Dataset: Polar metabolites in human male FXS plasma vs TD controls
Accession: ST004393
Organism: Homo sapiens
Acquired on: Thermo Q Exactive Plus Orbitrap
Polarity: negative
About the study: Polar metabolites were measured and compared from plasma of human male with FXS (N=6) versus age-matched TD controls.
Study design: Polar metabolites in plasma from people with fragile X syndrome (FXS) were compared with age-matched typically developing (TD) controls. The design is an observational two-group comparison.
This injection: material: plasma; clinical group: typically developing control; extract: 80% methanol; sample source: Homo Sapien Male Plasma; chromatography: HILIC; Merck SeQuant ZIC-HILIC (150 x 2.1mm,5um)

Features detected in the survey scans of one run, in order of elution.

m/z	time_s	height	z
220.101	9	9.2e4	-
126.030	9	7.2e4	-
131.035	11	7.8e5	-
119.043	11	7.3e4	-
155.045	12	7.4e4	-
131.035	17	7.3e5	-
235.953	22	6.8e4	-
151.061	24	1.5e5	-
100.998	24	1.2e5	-
115.014	24	1.0e5	-
220.083	24	7.8e4	-
178.073	24	7.2e4	-
182.963	27	6.5e4	-
131.035	28	7.3e5	-
154.061	28	7.5e4	-
123.901	31	7.9e4	-
213.078	37	9.6e4	-
135.038	37	6.5e4	-
183.067	38	2.3e5	-
79.956	38	1.5e5	-
155.035	38	1.2e5	-
201.089	38	1.0e5	-
182.046	38	9.5e4	-
144.019	38	8.4e4	-
115.029	38	8.2e4	-
94.982	38	7.2e4	-
172.051	38	7.0e4	-
95.060	38	6.7e4	-
107.036	40	1.5e5	-
218.068	40	8.2e4	-
121.059	40	7.7e4	-
119.043	40	6.5e4	-
103.998	43	7.3e4	-
79.029	46	8.3e4	-
170.046	47	7.9e4	-
218.068	47	7.7e4	-
121.059	47	6.8e4	-
123.030	50	8.2e4	-
73.016	50	6.8e4	-
164.034	50	6.6e4	-
84.044	50	6.5e4	-
120.065	51	3.8e5	-
93.044	51	7.9e4	-
178.073	51	7.3e4	-
168.041	51	7.2e4	-
104.024	53	1.2e5	-
188.093	53	1.1e5	-
117.045	53	9.9e4	-
218.104	53	8.1e4	-
205.073	54	1.1e5	-
94.040	54	9.3e4	-
187.073	54	8.5e4	-
149.071	54	6.8e4	-
107.037	59	1.2e5	-
157.086	60	8.0e4	-
154.983	60	7.5e4	-
141.018	61	5.2e5	-
162.019	63	6.6e4	-
148.039	63	6.4e4	-
131.035	64	7.7e5	-
189.041	69	7.8e4	-
217.073	69	7.0e4	-
158.046	70	2.9e5	-
89.013	70	2.7e5	-
156.056	70	2.1e5	-
147.055	70	9.8e4	-
119.043	70	8.5e4	-
149.054	70	7.9e4	-
215.093	70	7.4e4	-
138.055	72	7.1e4	-
170.081	73	7.1e4	-
213.089	77	3.4e5	-
201.089	77	8.1e4	-
215.093	77	6.9e4	-
128.034	79	8.0e5	-
162.041	79	8.2e4	-
139.974	79	7.7e4	-
189.077	80	4.7e5	-
116.024	80	3.1e5	-
135.066	80	3.0e5	-
158.071	80	1.8e5	-
166.061	80	1.7e5	-
115.014	80	1.5e5	-
204.088	80	1.3e5	-
188.093	80	1.3e5	-
137.046	80	1.2e5	-
92.032	80	1.1e5	-
141.029	80	9.6e4	-
172.070	80	9.5e4	-
96.044	80	9.2e4	-
187.073	80	8.7e4	-
106.048	80	7.7e4	-
178.073	80	7.7e4	-
187.098	80	7.6e4	-
182.046	82	1.1e5	-
218.104	82	1.0e5	-
197.082	82	8.9e4	-
95.060	82	8.5e4	-
192.077	82	6.8e4	-
143.070	82	6.4e4	-
